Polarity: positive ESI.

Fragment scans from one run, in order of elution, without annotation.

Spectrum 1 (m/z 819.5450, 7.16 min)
85.0970 ... 1
89.0571 ... 1
113.1343 ... 1
133.0847 ... 2
177.1104 ... 1
178.1161 ... 1
309.2728 ... 1
317.1529 ... 1
329.2974 ... 1
517.3304 ... 1
537.2886 ... 2
757.5692 ... 1
781.4851 ... 1
815.5712 ... 1
816.0044 ... 1
816.4985 ... 1
816.6050 ... 1
817.4171 ... 1
817.4939 ... 1
817.5330 ... 1
817.9880 ... 1
819.5430 ... 100

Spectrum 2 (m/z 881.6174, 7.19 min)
89.0578 ... 1
133.0860 ... 1
293.0737 ... 1
309.2766 ... 3
401.2386 ... 1
877.5541 ... 3
877.6684 ... 2
878.5491 ... 2
878.6722 ... 1
879.5511 ... 2
879.5998 ... 1
881.6156 ... 100

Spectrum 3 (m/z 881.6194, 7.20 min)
309.2803 ... 1
877.5504 ... 2
877.6653 ... 2
878.5579 ... 1
878.6685 ... 1
879.0156 ... 1
879.5547 ... 2
881.6180 ... 100

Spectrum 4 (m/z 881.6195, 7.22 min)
89.0574 ... 1
309.2771 ... 2
877.4845 ... 1
877.5515 ... 2
877.6705 ... 1
878.5464 ... 2
878.6626 ... 1
879.5920 ... 1
881.6185 ... 100

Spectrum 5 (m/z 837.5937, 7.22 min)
89.0588 ... 1
133.0889 ... 1
177.1086 ... 1
215.1263 ... 1
245.1364 ... 1
283.2623 ... 1
309.2759 ... 2
354.2967 ... 1
369.2469 ... 1
651.5400 ... 1
833.5168 ... 2
833.6453 ... 1
834.0488 ... 1
834.5286 ... 3
834.6519 ... 1
835.4708 ... 1
835.5379 ... 1
836.0226 ... 1
837.5917 ... 100

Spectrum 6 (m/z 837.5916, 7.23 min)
309.2777 ... 2
833.5208 ... 2
833.6188 ... 1
833.6572 ... 1
834.5254 ... 1
834.6378 ... 1
835.5302 ... 1
835.5772 ... 1
837.5908 ... 100

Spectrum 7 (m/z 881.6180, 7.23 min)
89.0591 ... 1
283.2624 ... 1
309.2783 ... 2
310.2815 ... 1
877.5485 ... 1
877.6756 ... 1
878.0306 ... 1
878.5473 ... 1
878.6703 ... 1
879.4949 ... 1
879.5683 ... 1
881.6177 ... 100

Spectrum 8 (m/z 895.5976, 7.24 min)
133.0862 ... 1
159.1179 ... 1
184.0685 ... 1
191.1038 ... 1
199.1319 ... 1
241.1386 ... 1
283.2633 ... 3
284.2658 ... 2
285.2684 ... 1
309.2807 ... 1
639.3598 ... 1
640.3577 ... 1
731.4356 ... 1
779.4879 ... 1
890.0609 ... 1
891.5825 ... 1
891.6409 ... 2
892.5785 ... 4
893.0667 ... 3
893.5708 ... 3
893.6133 ... 2
895.6003 ... 100

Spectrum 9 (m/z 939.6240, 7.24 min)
89.0553 ... 1
177.1136 ... 1
215.1285 ... 1
283.2701 ... 2
284.2660 ... 1
309.2806 ... 2
536.2858 ... 1
552.3745 ... 1
683.3740 ... 1
683.4167 ... 1
935.5698 ... 2
935.6663 ... 3
936.0853 ... 1
936.6222 ... 2
936.7228 ... 1
937.0296 ... 1
937.1093 ... 1
937.5200 ... 1
937.5682 ... 2
937.6591 ... 2
938.0682 ... 1
939.6263 ... 100

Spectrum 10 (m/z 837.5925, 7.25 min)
89.0588 ... 1
309.2785 ... 1
833.4765 ... 1
833.5319 ... 1
833.6420 ... 1
834.0365 ... 1
834.5281 ... 1
834.6537 ... 1
835.0257 ... 1
835.4692 ... 1
835.5443 ... 1
837.5919 ... 100

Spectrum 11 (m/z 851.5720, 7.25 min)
133.0863 ... 2
177.1165 ... 1
215.1286 ... 1
225.1592 ... 1
229.1264 ... 1
283.2597 ... 2
284.2649 ... 1
309.2765 ... 1
595.3282 ... 1
596.3372 ... 1
811.4850 ... 1
847.5550 ... 1
847.6151 ... 1
848.5439 ... 5
848.6364 ... 1
849.0347 ... 4
849.5354 ... 2
849.5856 ... 1
851.5727 ... 100

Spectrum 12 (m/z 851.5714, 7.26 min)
133.0853 ... 1
283.2623 ... 1
811.4916 ... 1
847.4944 ... 1
847.5818 ... 1
847.6259 ... 2
848.5362 ... 3
848.6246 ... 1
849.0309 ... 2
849.4639 ... 1
849.5414 ... 2
850.0403 ... 1
851.5731 ... 100

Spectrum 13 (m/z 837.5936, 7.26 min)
309.2801 ... 1
651.5296 ... 1
652.5397 ... 1
833.5143 ... 1
833.6324 ... 1
834.5323 ... 1
834.6555 ... 1
835.4767 ... 1
835.5271 ... 1
837.5916 ... 100

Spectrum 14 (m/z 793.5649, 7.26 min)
283.2613 ... 1
309.2848 ... 1
789.4855 ... 1
789.6075 ... 1
789.9952 ... 1
790.5010 ... 2
791.5090 ... 1
791.5566 ... 1
791.9913 ... 1
793.5649 ... 100

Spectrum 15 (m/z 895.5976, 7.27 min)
89.0603 ... 1
111.0779 ... 1
184.0721 ... 1
215.1229 ... 1
283.2661 ... 2
284.2652 ... 2
309.2821 ... 2
595.3983 ... 1
639.3613 ... 1
682.7661 ... 1
854.5591 ... 1
855.5320 ... 1
891.5284 ... 1
891.5790 ... 3
891.6464 ... 1
892.0491 ... 1
892.5908 ... 2
893.0533 ... 1
893.5827 ... 2
893.6271 ... 2
894.0459 ... 1
895.5997 ... 100

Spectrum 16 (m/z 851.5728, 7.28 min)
89.0606 ... 1
283.2584 ... 2
284.2657 ... 2
285.2762 ... 1
309.2798 ... 1
595.3318 ... 2
811.4713 ... 1
847.6193 ... 2
848.5396 ... 3
849.0436 ... 3
849.5461 ... 1
849.6056 ... 1
851.5724 ... 100

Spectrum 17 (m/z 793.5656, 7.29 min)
133.0829 ... 1
215.1241 ... 1
309.2811 ... 1
789.4520 ... 1
789.5085 ... 1
790.4703 ... 1
790.6199 ... 1
791.5516 ... 1
793.5645 ... 100

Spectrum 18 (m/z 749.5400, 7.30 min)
85.0960 ... 1
131.0705 ... 1
215.1299 ... 1
227.2036 ... 1
259.1530 ... 1
283.2624 ... 1
284.2625 ... 1
309.2781 ... 1
310.2888 ... 1
406.2642 ... 1
745.4748 ... 1
746.0002 ... 1
746.5029 ... 1
746.5885 ... 1
747.4430 ... 1
747.5224 ... 1
749.5390 ... 100

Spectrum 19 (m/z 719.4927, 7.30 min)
89.0602 ... 1
283.2618 ... 1
284.2673 ... 1
309.2776 ... 1
463.2501 ... 1
716.4385 ... 1
717.4564 ... 1
717.5040 ... 1
719.4932 ... 100

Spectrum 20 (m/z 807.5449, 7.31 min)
133.0856 ... 1
184.0771 ... 1
283.2650 ... 2
284.2710 ... 1
309.2776 ... 1
551.3052 ... 1
768.4741 ... 1
803.5909 ... 1
803.9928 ... 1
804.5150 ... 3
804.6129 ... 1
805.0109 ... 3
805.5231 ... 2
805.9745 ... 1
806.0262 ... 1
807.5457 ... 100

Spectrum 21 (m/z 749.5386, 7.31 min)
177.1148 ... 1
215.1279 ... 1
283.2659 ... 1
309.2778 ... 1
380.3268 ... 1
745.9828 ... 1
746.4282 ... 1
746.4763 ... 1
746.9998 ... 1
747.4752 ... 1
747.5211 ... 1
749.5390 ... 100

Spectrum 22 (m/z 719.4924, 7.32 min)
283.2637 ... 2
284.2673 ... 1
463.2534 ... 1
717.4689 ... 1
719.4928 ... 100

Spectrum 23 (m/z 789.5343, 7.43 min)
133.0863 ... 1
309.2795 ... 1
310.2803 ... 1
507.2807 ... 1
785.5836 ... 2
786.5837 ... 1
789.5338 ... 100

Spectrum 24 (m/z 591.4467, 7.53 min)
89.0577 ... 5
133.0846 ... 6
177.1149 ... 4
309.2790 ... 100
310.2804 ... 21
311.2919 ... 8
557.3115 ... 3
588.4487 ... 10
589.4443 ... 4
591.4396 ... 6

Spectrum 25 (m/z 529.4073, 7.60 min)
133.0849 ... 1
311.2909 ... 2
525.3755 ... 1
526.3799 ... 23
527.3839 ... 7
529.4078 ... 100

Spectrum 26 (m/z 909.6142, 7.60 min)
215.1299 ... 1
283.2622 ... 1
309.2856 ... 1
310.2827 ... 1
311.3036 ... 1
437.3218 ... 2
495.3486 ... 1
589.3431 ... 1
625.3350 ... 1
905.5808 ... 1
905.6555 ... 1
906.0175 ... 1
906.5353 ... 1
906.5950 ... 1
907.0740 ... 1
907.5845 ... 2
908.0808 ... 1
909.6140 ... 100

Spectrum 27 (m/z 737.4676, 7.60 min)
89.0601 ... 4
95.0831 ... 4
133.0841 ... 6
177.1096 ... 3
184.0823 ... 2
199.1263 ... 2
215.1259 ... 3
309.2821 ... 4
311.2942 ... 20
312.2986 ... 8
313.3024 ... 2
499.1931 ... 2
704.4615 ... 3
726.4991 ... 2
726.9710 ... 2
727.4642 ... 2
733.5158 ... 31
733.9552 ... 2
734.5149 ... 31
734.9857 ... 16
735.4917 ... 16
737.4670 ... 100

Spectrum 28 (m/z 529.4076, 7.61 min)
85.1027 ... 1
89.0587 ... 1
133.0872 ... 1
177.1136 ... 1
311.2904 ... 1
525.3762 ... 1
526.3800 ... 21
527.3837 ... 7
529.4077 ... 100

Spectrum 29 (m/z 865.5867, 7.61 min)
95.0845 ... 1
133.0837 ... 1
216.1287 ... 1
309.2780 ... 1
311.2909 ... 1
312.2941 ... 1
413.2874 ... 1
495.3408 ... 1
581.3135 ... 1
831.9581 ... 1
861.5654 ... 1
862.0157 ... 1
862.0800 ... 1
862.4697 ... 1
862.5572 ... 2
863.0410 ... 1
863.5530 ... 6
863.8354 ... 1
864.0484 ... 4
865.5869 ... 100

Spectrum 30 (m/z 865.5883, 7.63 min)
89.0577 ... 1
133.0850 ... 1
199.1309 ... 1
215.1256 ... 1
309.2712 ... 1
312.3034 ... 1
421.3362 ... 1
498.3770 ... 1
581.3183 ... 1
850.4808 ... 1
861.5113 ... 1
861.5712 ... 2
861.6129 ... 2
862.0688 ... 1
862.5233 ... 1
862.5863 ... 1
862.6483 ... 1
863.5471 ... 5
864.0532 ... 4
865.5878 ... 100

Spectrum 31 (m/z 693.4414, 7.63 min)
89.0582 ... 3
117.0913 ... 3
133.0837 ... 5
141.1654 ... 2
177.1098 ... 4
199.1304 ... 3
216.1324 ... 2
284.2697 ... 2
309.2824 ... 4
310.2697 ... 2
311.2955 ... 30
312.2974 ... 6
329.3010 ... 2
529.3585 ... 2
682.9816 ... 2
689.4791 ... 21
689.9205 ... 4
690.3074 ... 2
690.4871 ... 35
690.9616 ... 11
691.4759 ... 19
693.4415 ... 100

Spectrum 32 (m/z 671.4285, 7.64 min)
87.0444 ... 2
95.0897 ... 2
133.0870 ... 3
177.1129 ... 5
183.2134 ... 2
243.1522 ... 2
255.1641 ... 2
283.2609 ... 2
297.2854 ... 2
298.2795 ... 3
299.2922 ... 2
309.1948 ... 2
309.2774 ... 4
311.2938 ... 25
312.2995 ... 9
365.2690 ... 2
660.4383 ... 2
667.9275 ... 3
668.4120 ... 3
668.9424 ... 11
669.4503 ... 8
671.4288 ... 100

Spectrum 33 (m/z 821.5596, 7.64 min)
89.0588 ... 1
135.0959 ... 1
197.1194 ... 1
215.1288 ... 1
271.1548 ... 1
283.2629 ... 1
309.2787 ... 1
310.2849 ... 1
311.2922 ... 1
312.2944 ... 1
449.3153 ... 1
537.2966 ... 1
817.5278 ... 2
817.5927 ... 1
818.0093 ... 1
818.5020 ... 1
818.5547 ... 1
819.0137 ... 2
819.0765 ... 1
819.5349 ... 10
820.0287 ... 12
821.5615 ... 100

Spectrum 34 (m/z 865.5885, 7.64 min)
133.0874 ... 1
147.1139 ... 1
185.1085 ... 1
199.1317 ... 1
213.1188 ... 1
215.1281 ... 1
309.2791 ... 1
311.2921 ... 1
437.3249 ... 1
581.3146 ... 2
793.5721 ... 1
844.6275 ... 1
847.4905 ... 1
861.5276 ... 1
861.5609 ... 2
861.6125 ... 1
862.0649 ... 1
862.5294 ... 1
862.5925 ... 1
863.5547 ... 4
864.0454 ... 2
865.5879 ... 100

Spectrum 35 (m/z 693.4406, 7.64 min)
89.0577 ... 6
133.0862 ... 4
177.1136 ... 4
184.0754 ... 3
199.1314 ... 7
283.2634 ... 4
285.2791 ... 3
309.0207 ... 3
309.2781 ... 11
311.2961 ... 21
312.2965 ... 9
420.2260 ... 3
680.4177 ... 3
682.9460 ... 3
689.4835 ... 55
689.9281 ... 5
690.4844 ... 74
690.9172 ... 4
690.9641 ... 10
691.4755 ... 32
691.9310 ... 6
693.4402 ... 100

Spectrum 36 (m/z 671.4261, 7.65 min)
85.0998 ... 2
117.0902 ... 2
133.0850 ... 4
177.1163 ... 3
215.1245 ... 2
263.2032 ... 2
283.2654 ... 4
297.2796 ... 3
309.2814 ... 8
310.2815 ... 3
311.2949 ... 18
312.2966 ... 3
313.2904 ... 2
365.2578 ... 2
667.9250 ... 4
668.4301 ... 4
668.5104 ... 2
668.9554 ... 7
669.4513 ... 12
669.5054 ... 3
669.7492 ... 2
671.4285 ... 100

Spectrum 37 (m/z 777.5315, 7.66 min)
184.0726 ... 1
199.1345 ... 2
201.1123 ... 1
215.1315 ... 1
266.2566 ... 1
283.2618 ... 2
309.2799 ... 3
310.2836 ... 2
311.2923 ... 1
337.0940 ... 1
493.2550 ... 1
493.2899 ... 1
766.0156 ... 1
773.4774 ... 1
773.9864 ... 1
774.4218 ... 1
774.4850 ... 3
774.5639 ... 1
775.0026 ... 2
775.5037 ... 19
776.0034 ... 14
777.5344 ... 100

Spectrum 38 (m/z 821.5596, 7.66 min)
133.0849 ... 1
177.1136 ... 1
215.1290 ... 1
241.1690 ... 1
283.2688 ... 3
309.2733 ... 3
310.2819 ... 1
311.2937 ... 2
312.3036 ... 1
322.2577 ... 1
323.2590 ... 1
349.1965 ... 1
537.2883 ... 2
799.4436 ... 1
817.5191 ... 1
817.5775 ... 1
818.0330 ... 2
818.5226 ... 2
819.0107 ... 2
819.5290 ... 10
820.0258 ... 9
821.5598 ... 100

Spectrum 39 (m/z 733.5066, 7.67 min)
89.0585 ... 2
101.0569 ... 1
133.0864 ... 1
177.1208 ... 2
199.1309 ... 2
215.1286 ... 3
221.1352 ... 1
225.1513 ... 1
283.2590 ... 3
309.2799 ... 7
310.2835 ... 2
311.2946 ... 3
449.2309 ... 1
729.8022 ... 2
729.9511 ... 2
730.1195 ... 3
730.4661 ... 3
730.9282 ... 2
730.9720 ... 1
731.4810 ... 16
731.9758 ... 12
733.5070 ... 100

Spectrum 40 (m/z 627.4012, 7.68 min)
119.0860 ... 2
133.0888 ... 4
199.1314 ... 2
283.2612 ... 3
309.2772 ... 4
311.2950 ... 22
312.3011 ... 5
377.2128 ... 2
381.3558 ... 3
439.3535 ... 2
542.0129 ... 2
589.3386 ... 2
609.4476 ... 2
616.4075 ... 3
623.8933 ... 3
624.0283 ... 19
624.4015 ... 5
624.9321 ... 7
625.0270 ... 3
625.4238 ... 10
625.8990 ... 3
627.4026 ... 100

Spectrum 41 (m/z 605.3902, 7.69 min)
83.0829 ... 2
87.0449 ... 2
89.0605 ... 7
133.0855 ... 3
206.1242 ... 2
239.1746 ... 2
309.2826 ... 4
311.2944 ... 22
312.2967 ... 6
365.2559 ... 2
397.2704 ... 2
512.8461 ... 2
571.5610 ... 2
594.4064 ... 3
594.9005 ... 5
601.4279 ... 5
601.8722 ... 2
602.4368 ... 44
602.9081 ... 8
603.3832 ... 9
603.4360 ... 17
605.3868 ... 100

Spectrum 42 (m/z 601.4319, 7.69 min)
83.0912 ... 1
89.0606 ... 2
121.0988 ... 2
133.0872 ... 3
144.0764 ... 1
199.1353 ... 2
232.1347 ... 2
283.2646 ... 2
309.2817 ... 2
311.2958 ... 13
312.2932 ... 4
425.3448 ... 4
429.9259 ... 1
594.4077 ... 2
594.8994 ... 2
598.0281 ... 1
598.3976 ... 12
598.9005 ... 13
599.4037 ... 11
599.4704 ... 3
599.9017 ... 2
601.4284 ... 100

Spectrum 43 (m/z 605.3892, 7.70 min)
87.0434 ... 2
89.0611 ... 2
133.0848 ... 7
175.1369 ... 2
177.1116 ... 3
227.2325 ... 2
271.2530 ... 2
309.2797 ... 4
310.2845 ... 2
311.2954 ... 21
312.2954 ... 6
377.2023 ... 2
594.3975 ... 3
594.8876 ... 3
595.3983 ... 2
601.4253 ... 3
601.8828 ... 2
602.4353 ... 36
602.9081 ... 6
603.3294 ... 2
603.4327 ... 19
605.3895 ... 100

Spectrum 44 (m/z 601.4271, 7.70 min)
133.0837 ... 2
166.0893 ... 2
188.1050 ... 2
199.1284 ... 2
222.9531 ... 1
254.1537 ... 2
309.2806 ... 4
311.2933 ... 15
312.2972 ... 3
313.2953 ... 2
331.1786 ... 1
407.3285 ... 1
456.7548 ... 1
567.5236 ... 2
594.3972 ... 4
598.3979 ... 12
598.4434 ... 2
598.8054 ... 2
598.9006 ... 9
599.4154 ... 7
599.9033 ... 5
601.4297 ... 100

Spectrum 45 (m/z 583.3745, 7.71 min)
133.0870 ... 3
166.0984 ... 2
192.0992 ... 2
199.1305 ... 2
221.1419 ... 2
265.1619 ... 2
272.1614 ... 2
283.2574 ... 3
297.2869 ... 3
309.2747 ... 2
311.2947 ... 32
312.2986 ... 9
313.3005 ... 2
320.1778 ... 2
327.2101 ... 2
550.3704 ... 2
572.3906 ... 5
580.3682 ... 4
580.4287 ... 3
580.8849 ... 3
581.3970 ... 7
583.3754 ... 100

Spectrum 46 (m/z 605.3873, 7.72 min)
87.0426 ... 4
97.1015 ... 4
99.1146 ... 5
133.0740 ... 5
199.1248 ... 4
271.2640 ... 4
283.2584 ... 5
289.2868 ... 5
309.2752 ... 8
311.2949 ... 26
329.3093 ... 4
425.3553 ... 4
601.4536 ... 5
601.8856 ... 6
602.3746 ... 11
602.4302 ... 37
602.4700 ... 19
602.8842 ... 8
602.9214 ... 9
603.3983 ... 8
603.4387 ... 19
605.3907 ... 100

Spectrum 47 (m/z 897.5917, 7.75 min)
133.0835 ... 3
177.1121 ... 2
184.0724 ... 2
199.1335 ... 2
201.1081 ... 1
215.1520 ... 1
216.1315 ... 1
309.2738 ... 3
311.2957 ... 4
312.2975 ... 1
321.2473 ... 1
335.2447 ... 1
375.1952 ... 1
756.4336 ... 1
853.4909 ... 1
893.5055 ... 2
893.5978 ... 5
894.0586 ... 3
894.5881 ... 4
894.6511 ... 1
895.6328 ... 31
897.5899 ... 100

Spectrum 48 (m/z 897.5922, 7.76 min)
133.0852 ... 2
177.1148 ... 2
184.0754 ... 4
215.1281 ... 2
283.2634 ... 2
303.1895 ... 2
309.2797 ... 4
311.2957 ... 3
313.2970 ... 2
325.2726 ... 1
397.2803 ... 1
429.2650 ... 2
491.3242 ... 1
795.4921 ... 1
893.5781 ... 8
894.5740 ... 8
894.9174 ... 2
895.4837 ... 2
895.5399 ... 3
895.6341 ... 41
896.0909 ... 4
897.5939 ... 100

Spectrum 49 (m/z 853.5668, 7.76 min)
133.0856 ... 1
135.0890 ... 1
193.1361 ... 1
227.1967 ... 2
283.2589 ... 2
309.2797 ... 2
311.2947 ... 2
437.2664 ... 1
653.9609 ... 1
685.3409 ... 1
757.4221 ... 1
849.0273 ... 1
849.5447 ... 5
850.0134 ... 2
850.5211 ... 3
850.5707 ... 2
850.6458 ... 1
851.6092 ... 40
851.8339 ... 2
851.8928 ... 1
852.0296 ... 1
853.5672 ... 100

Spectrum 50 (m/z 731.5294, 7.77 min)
87.0446 ... 2
89.0584 ... 4
133.0917 ... 2
135.0734 ... 2
189.1112 ... 2
215.1254 ... 5
216.1287 ... 2
227.2021 ... 2
259.1477 ... 2
309.1994 ... 2
309.2826 ... 10
310.2828 ... 3
311.2955 ... 13
435.2422 ... 1
497.2899 ... 2
727.4557 ... 8
727.9539 ... 23
728.4606 ... 14
728.9554 ... 11
729.4969 ... 4
729.9651 ... 5
731.5264 ... 100

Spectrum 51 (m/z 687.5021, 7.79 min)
117.0906 ... 3
133.0840 ... 3
157.1054 ... 1
186.1221 ... 4
215.1310 ... 3
215.1458 ... 4
233.1758 ... 2
244.1644 ... 2
273.1800 ... 2
283.2615 ... 1
309.2815 ... 7
311.2956 ... 3
312.2897 ... 1
329.2809 ... 1
563.3816 ... 1
683.9262 ... 9
684.4300 ... 7
684.9340 ... 5
685.4536 ... 6
685.9080 ... 2
685.9554 ... 1
687.5012 ... 100

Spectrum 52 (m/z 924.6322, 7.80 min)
227.2006 ... 3
920.5961 ... 2
920.6776 ... 2
921.6062 ... 3
922.0104 ... 2
922.5951 ... 2
923.0740 ... 1
924.6313 ... 100

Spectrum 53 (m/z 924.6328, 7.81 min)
227.1999 ... 4
311.2916 ... 2
639.3615 ... 1
920.5963 ... 1
921.5798 ... 2
921.6260 ... 2
922.0180 ... 2
922.5584 ... 1
923.0577 ... 1
924.6317 ... 100

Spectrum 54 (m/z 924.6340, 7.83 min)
89.0582 ... 2
227.2016 ... 6
228.2058 ... 2
311.2884 ... 1
312.2954 ... 2
371.2282 ... 1
920.6268 ... 3
920.6812 ... 2
921.0519 ... 1
921.6057 ... 3
921.6964 ... 2
922.0022 ... 3
922.6298 ... 2
922.9952 ... 1
923.0720 ... 2
924.6328 ... 100

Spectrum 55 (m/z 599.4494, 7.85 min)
136.0358 ... 1
137.1359 ... 1
201.1255 ... 1
215.1276 ... 1
227.1299 ... 1
235.1131 ... 2
237.2016 ... 1
273.1234 ... 1
281.1396 ... 2
309.2850 ... 3
311.2941 ... 1
321.2415 ... 1
348.2328 ... 1
439.3523 ... 1
580.3806 ... 1
580.4856 ... 1
594.9111 ... 1
596.3735 ... 2
596.7010 ... 1
597.3964 ... 9
597.7023 ... 1
599.4496 ... 100

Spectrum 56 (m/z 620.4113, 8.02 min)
227.9263 ... 10
245.9370 ... 14
246.9216 ... 8
247.9324 ... 7
267.9411 ... 9
269.9360 ... 10
287.9463 ... 9
289.9425 ... 10
290.9273 ... 7
329.9574 ... 8
331.9521 ... 14
351.9598 ... 10
393.9707 ... 16
413.9768 ... 11
415.9724 ... 11
455.9875 ... 14
475.9952 ... 14
477.9888 ... 14
540.0060 ... 42
558.0168 ... 25
617.4477 ... 9
620.4096 ... 100

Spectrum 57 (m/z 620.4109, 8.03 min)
212.9152 ... 9
227.9247 ... 13
245.9371 ... 13
269.9370 ... 19
274.9300 ... 10
287.9475 ... 15
289.9427 ... 16
290.9263 ... 11
311.9460 ... 8
329.9573 ... 9
331.9532 ... 18
351.9613 ... 11
393.9669 ... 22
413.9749 ... 15
415.9726 ... 10
455.9861 ... 24
475.9909 ... 24
477.9873 ... 24
540.0054 ... 66
558.0166 ... 30
617.4542 ... 9
620.4113 ... 100

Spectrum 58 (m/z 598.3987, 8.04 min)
89.0578 ... 3
117.0930 ... 1
133.0861 ... 1
155.0998 ... 1
177.1126 ... 3
188.1057 ... 1
221.1398 ... 1
276.1578 ... 1
298.1660 ... 1
377.2173 ... 1
402.3007 ... 1
455.3751 ... 1
461.2624 ... 1
587.4117 ... 3
587.9051 ... 2
595.3986 ... 1
595.4555 ... 1
595.9158 ... 5
596.4243 ... 3
596.5145 ... 1
596.8853 ... 1
598.3984 ... 100

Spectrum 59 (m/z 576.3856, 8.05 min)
87.0433 ... 1
89.0585 ... 4
124.0806 ... 1
133.0839 ... 3
144.0746 ... 1
155.1000 ... 1
177.1125 ... 3
210.1187 ... 1
221.1426 ... 1
232.1291 ... 1
254.1449 ... 1
336.2567 ... 2
337.3144 ... 1
358.2692 ... 1
565.3992 ... 1
565.8914 ... 2
566.3917 ... 1
572.4248 ... 1
573.4286 ... 4
573.9041 ... 5
574.4138 ... 3
576.3853 ... 100

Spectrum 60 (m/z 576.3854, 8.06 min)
87.0446 ... 1
89.0593 ... 2
133.0844 ... 3
177.1106 ... 1
188.1038 ... 1
199.1220 ... 1
210.1169 ... 1
254.1442 ... 1
336.2591 ... 1
337.3122 ... 2
338.3167 ... 1
339.3383 ... 1
358.7664 ... 1
439.7560 ... 1
565.3951 ... 2
565.8965 ... 3
566.3956 ... 1
573.4205 ... 4
573.9094 ... 3
574.3624 ... 2
574.4120 ... 5
576.3846 ... 100

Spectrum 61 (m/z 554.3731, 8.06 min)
85.0987 ... 1
89.0575 ... 3
133.0849 ... 5
134.0895 ... 1
155.1002 ... 2
164.1024 ... 1
166.0902 ... 1
177.1118 ... 3
199.1229 ... 2
221.1408 ... 3
232.1304 ... 2
265.1600 ... 2
298.1777 ... 1
341.3380 ... 2
377.2127 ... 2
543.3824 ... 5
543.8879 ... 3
544.3856 ... 1
551.3932 ... 3
551.9019 ... 4
552.3749 ... 2
554.3716 ... 100

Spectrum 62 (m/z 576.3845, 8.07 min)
87.0467 ... 2
89.0579 ... 2
95.0849 ... 1
117.0958 ... 2
133.0842 ... 3
166.0911 ... 2
177.1141 ... 2
188.1025 ... 2
210.1186 ... 2
232.1293 ... 2
282.2946 ... 1
337.3066 ... 1
358.7662 ... 1
380.2803 ... 1
565.3955 ... 4
565.8964 ... 1
573.4210 ... 7
573.9033 ... 4
574.3676 ... 2
574.4110 ... 5
574.8840 ... 3
576.3857 ... 100

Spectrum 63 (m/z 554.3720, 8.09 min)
85.0999 ... 1
97.1027 ... 1
133.0863 ... 4
144.0710 ... 1
166.0922 ... 1
177.1147 ... 2
178.1096 ... 1
188.1091 ... 1
210.1137 ... 1
221.1388 ... 2
232.1252 ... 1
298.1678 ... 1
313.2386 ... 1
380.2872 ... 1
417.2396 ... 2
543.3837 ... 2
543.8784 ... 2
544.3840 ... 2
551.3947 ... 2
551.9011 ... 2
552.4000 ... 6
554.3727 ... 100
